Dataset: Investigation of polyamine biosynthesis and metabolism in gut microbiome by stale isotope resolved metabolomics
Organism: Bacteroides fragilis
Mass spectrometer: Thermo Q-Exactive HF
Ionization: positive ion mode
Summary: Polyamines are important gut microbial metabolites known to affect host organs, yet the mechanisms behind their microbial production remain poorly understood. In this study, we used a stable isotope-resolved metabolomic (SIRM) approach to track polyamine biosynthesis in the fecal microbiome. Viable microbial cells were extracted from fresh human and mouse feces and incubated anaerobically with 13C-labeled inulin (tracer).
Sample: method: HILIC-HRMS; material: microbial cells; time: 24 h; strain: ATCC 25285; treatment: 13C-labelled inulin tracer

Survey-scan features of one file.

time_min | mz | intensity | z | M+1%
1.77 | 586.3609 | 4.9e5 | 3 | 60
1.77 | 426.2759 | 4.5e5 | 2 | 42
1.77 | 429.7371 | 4.4e5 | - | -
1.77 | 309.5359 | 4.1e5 | 3 | 60
1.77 | 388.3416 | 3.7e5 | - | -
1.77 | 437.9362 | 3.6e5 | 3 | 62
1.77 | 350.2062 | 3.6e5 | 2 | 36
1.77 | 393.7546 | 3.5e5 | 2 | 51
1.77 | 378.2375 | 3.5e5 | 2 | 42
1.77 | 468.4407 | 3.3e5 | - | -
1.77 | 498.3094 | 3.2e5 | - | -
1.77 | 568.4562 | 3.2e5 | - | -
1.77 | 322.7132 | 3.0e5 | - | -
1.77 | 480.1567 | 2.8e5 | - | -
1.77 | 738.4477 | 2.8e5 | - | -
1.77 | 475.9468 | 2.8e5 | - | -
1.77 | 419.7743 | 2.7e5 | - | -
1.77 | 351.9116 | 2.7e5 | 3 | 56
1.77 | 713.4207 | 2.7e5 | - | -
1.77 | 601.0372 | 2.6e5 | 3 | 94
1.77 | 640.8937 | 2.5e5 | - | -
1.78 | 372.2194 | 1.3e6 | 2 | 39
1.78 | 256.8502 | 9.2e5 | 3 | 50
1.78 | 527.6604 | 5.3e5 | - | -
1.78 | 462.3783 | 4.2e5 | - | -
1.78 | 557.3451 | 3.9e5 | 3 | 65
1.78 | 477.3610 | 3.2e5 | - | -
1.78 | 336.5672 | 3.1e5 | 3 | 96
1.79 | 263.6840 | 7.8e5 | - | -
1.79 | 571.6864 | 4.4e5 | 3 | 85
1.79 | 463.8004 | 2.9e5 | 2 | 55
1.79 | 334.9798 | 2.5e5 | - | -
1.79 | 347.8809 | 2.4e5 | - | -
1.80 | 381.2972 | 9.1e5 | - | -
1.80 | 518.3683 | 7.5e5 | - | -
1.80 | 442.7905 | 5.3e5 | - | -
1.80 | 305.1985 | 3.4e5 | - | -
1.80 | 616.0479 | 2.6e5 | - | -
1.80 | 253.1642 | 2.4e5 | - | -
1.80 | 513.6539 | 2.3e5 | - | -
1.81 | 640.3916 | 3.2e5 | - | -
1.81 | 456.7926 | 3.1e5 | - | -
1.84 | 557.0112 | 4.4e5 | - | -
1.85 | 284.2944 | 2.4e6 | - | -
1.85 | 353.2658 | 5.9e5 | - | -
1.85 | 599.3899 | 5.3e5 | - | -
1.85 | 404.3731 | 5.0e5 | 1 | 28
1.85 | 542.6703 | 4.6e5 | - | -
1.85 | 527.9947 | 4.3e5 | - | -
1.85 | 399.3099 | 3.9e5 | - | -
1.85 | 347.2901 | 3.8e5 | - | -
1.85 | 376.3253 | 2.9e5 | - | -
1.85 | 581.2920 | 2.8e5 | - | -
1.85 | 321.2219 | 2.8e5 | - | -
1.85 | 382.3008 | 2.4e5 | - | -
1.86 | 280.2633 | 1.7e6 | - | -
1.86 | 172.1331 | 1.3e6 | - | -
1.86 | 476.3573 | 9.0e5 | - | -
1.86 | 170.1174 | 7.6e5 | - | -
1.86 | 293.1904 | 6.5e5 | - | -
1.86 | 512.9850 | 5.5e5 | 3 | 87
1.86 | 325.2201 | 5.4e5 | - | -
1.86 | 328.3402 | 4.6e5 | - | -
1.86 | 299.3054 | 4.1e5 | - | -
1.86 | 283.2632 | 3.5e5 | - | -
1.86 | 472.2904 | 3.5e5 | - | -
1.86 | 343.2840 | 3.5e5 | - | -
1.86 | 329.3523 | 3.2e5 | - | -
1.87 | 498.6429 | 3.3e5 | - | -
1.89 | 376.3417 | 2.0e6 | 1 | 25
1.89 | 348.3105 | 1.1e6 | 1 | 22
1.89 | 359.3152 | 6.9e5 | - | -
1.89 | 406.1380 | 2.6e5 | - | -
1.89 | 528.3299 | 2.4e5 | - | -
1.90 | 324.2166 | 2.7e6 | - | -
1.90 | 256.2633 | 2.5e6 | 1 | 18
1.90 | 327.3367 | 2.0e6 | - | -
1.90 | 375.3213 | 1.4e6 | - | -
1.90 | 461.2725 | 1.3e6 | 1 | 16
1.90 | 322.2116 | 7.3e5 | - | -
1.90 | 331.2839 | 7.0e5 | 1 | 20
1.90 | 205.0859 | 6.5e5 | - | -
1.90 | 285.2979 | 5.3e5 | - | -
1.90 | 474.2687 | 5.1e5 | - | -
1.90 | 416.2278 | 4.5e5 | - | -
1.90 | 299.2579 | 3.8e5 | - | -
1.90 | 334.1774 | 2.8e5 | - | -
1.90 | 344.3155 | 2.6e5 | - | -
1.91 | 149.0233 | 2.3e6 | 1 | 10
1.91 | 384.7716 | 7.6e5 | - | -
1.91 | 315.2037 | 6.4e5 | - | -
1.91 | 188.1280 | 6.1e5 | - | -
1.91 | 417.2956 | 6.1e5 | 1 | 29
1.91 | 325.3210 | 5.2e5 | - | -
1.91 | 271.2265 | 3.9e5 | - | -
1.91 | 453.2932 | 3.3e5 | - | -
1.91 | 445.2443 | 3.3e5 | 2 | 71
1.91 | 297.0822 | 3.3e5 | - | -
1.91 | 716.4339 | 2.4e5 | - | -
1.91 | 293.6924 | 2.3e5 | - | -
